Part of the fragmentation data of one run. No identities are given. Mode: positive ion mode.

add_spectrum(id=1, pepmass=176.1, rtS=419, peak_list=[(55.9,3),(56.9,5),(57.9,5),(70.1,4),(72.9,7),(79.0,12),(101.0,100),(101.9,5),(102.0,5),(117.0,5),(118.9,3),(121.9,4),(130.1,3),(132.9,4),(133.0,3),(135.0,18),(162.1,3)])

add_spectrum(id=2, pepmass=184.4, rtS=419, peak_list=[(56.0,8),(70.1,4),(79.0,16),(85.0,8),(100.1,5),(101.0,7),(102.0,10),(103.0,18),(103.0,5),(103.9,7),(108.0,12),(117.0,7),(119.0,15),(126.5,7),(131.0,24),(148.0,5),(169.1,6),(174.0,100),(175.0,13),(176.0,5),(179.0,6),(182.0,10)])

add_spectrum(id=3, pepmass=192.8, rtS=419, peak_list=[(56.0,10),(57.1,4),(70.1,26),(79.0,5),(86.1,6),(87.1,6),(100.1,100),(105.1,5),(108.0,6),(114.1,33),(119.9,6),(133.1,5),(152.0,14),(174.0,9),(175.0,8),(176.0,9),(190.0,16)])

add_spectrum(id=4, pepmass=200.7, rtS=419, peak_list=[(56.0,9),(57.9,16),(69.1,15),(70.1,20),(71.1,11),(72.9,7),(79.0,11),(98.1,39),(100.1,74),(101.0,7),(101.1,59),(114.1,12),(115.1,16),(116.1,26),(119.9,15),(120.9,12),(135.9,24),(137.9,12),(144.1,11),(174.0,8),(197.1,100),(198.1,87)])

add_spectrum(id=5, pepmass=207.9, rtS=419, peak_list=[(56.0,6),(64.0,6),(70.1,6),(79.0,34),(86.1,11),(99.0,6),(100.1,13),(112.0,5),(119.0,6),(126.0,19),(128.0,7),(128.0,5),(135.9,9),(136.1,100),(137.1,5),(162.1,6),(174.0,20),(193.9,5),(196.1,19),(206.0,5),(206.1,28),(208.0,18)])

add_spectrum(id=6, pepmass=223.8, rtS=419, peak_list=[(61.0,9),(79.0,8),(88.0,7),(100.1,15),(103.0,56),(104.0,9),(105.0,11),(128.0,9),(130.1,36),(131.0,6),(132.0,12),(135.0,25),(142.9,7),(143.0,15),(147.0,43),(152.1,100),(157.1,10),(158.1,12),(196.1,15),(218.0,7),(220.0,11),(222.1,14)])

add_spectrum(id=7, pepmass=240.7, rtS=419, peak_list=[(85.0,3),(86.0,10),(100.1,6),(149.0,77),(150.0,9),(151.0,12),(164.0,100),(165.0,13),(166.0,17),(167.1,4),(168.9,5),(174.0,11),(196.1,47),(218.0,48),(219.0,3)])

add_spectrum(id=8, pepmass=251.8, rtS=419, peak_list=[(100.1,19),(114.1,8),(119.9,20),(120.1,13),(120.9,10),(121.9,9),(134.9,23),(136.9,7),(148.1,11),(153.9,29),(155.9,20),(157.9,8),(168.9,40),(170.9,57),(172.9,28),(174.0,34),(174.9,8),(196.1,100),(218.0,92),(219.0,17),(220.0,19),(234.0,49)])

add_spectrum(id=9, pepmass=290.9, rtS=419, peak_list=[(100.1,6),(110.0,5),(114.1,5),(118.9,4),(133.9,6),(134.9,5),(135.0,22),(135.9,5),(136.9,6),(137.0,12),(139.0,6),(149.0,5),(151.9,5),(152.1,100),(153.1,10),(161.0,23),(196.1,35),(199.0,5),(215.0,6),(218.0,44),(219.0,7),(220.0,6)])

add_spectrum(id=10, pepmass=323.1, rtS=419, peak_list=[(100.1,11),(134.9,11),(136.1,11),(149.0,11),(151.0,15),(152.9,39),(154.9,12),(164.0,56),(166.0,10),(170.9,20),(172.9,13),(180.0,33),(195.0,12),(196.1,100),(218.0,48),(234.0,51),(242.0,14),(250.0,20),(252.0,31),(254.0,11),(296.0,15),(309.2,10)])

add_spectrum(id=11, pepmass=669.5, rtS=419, peak_list=[(152.1,43),(196.1,100),(197.1,6),(218.0,39),(234.0,58),(236.0,6),(256.0,7),(268.1,7),(296.0,10),(306.1,8),(375.2,6),(391.1,14),(413.1,69),(414.1,17),(415.1,16),(429.1,33),(445.0,11),(447.0,13),(449.0,6),(451.0,6),(608.1,15),(624.1,12)])

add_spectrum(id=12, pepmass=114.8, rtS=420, peak_list=[(55.9,10),(57.9,13),(61.0,11),(62.0,11),(63.0,81),(72.9,18),(74.0,31),(74.5,53),(75.0,40),(75.5,12),(78.0,14),(82.0,77),(82.5,100),(83.0,17),(83.5,8),(85.0,27),(86.0,11),(87.0,10),(90.0,10),(101.0,8),(102.0,21),(103.0,26)])

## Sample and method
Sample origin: Brachypodium distachyon
Acquired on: TripleTOF 6600
Preparation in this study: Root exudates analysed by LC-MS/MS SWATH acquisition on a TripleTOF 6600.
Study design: The design appears to compare exudates of plants alone with those exposed to the fungus, possibly with a fungal mutant.
Material: root exudate
Method: LC-MS/MS SWATH, TripleTOF 6600
Project: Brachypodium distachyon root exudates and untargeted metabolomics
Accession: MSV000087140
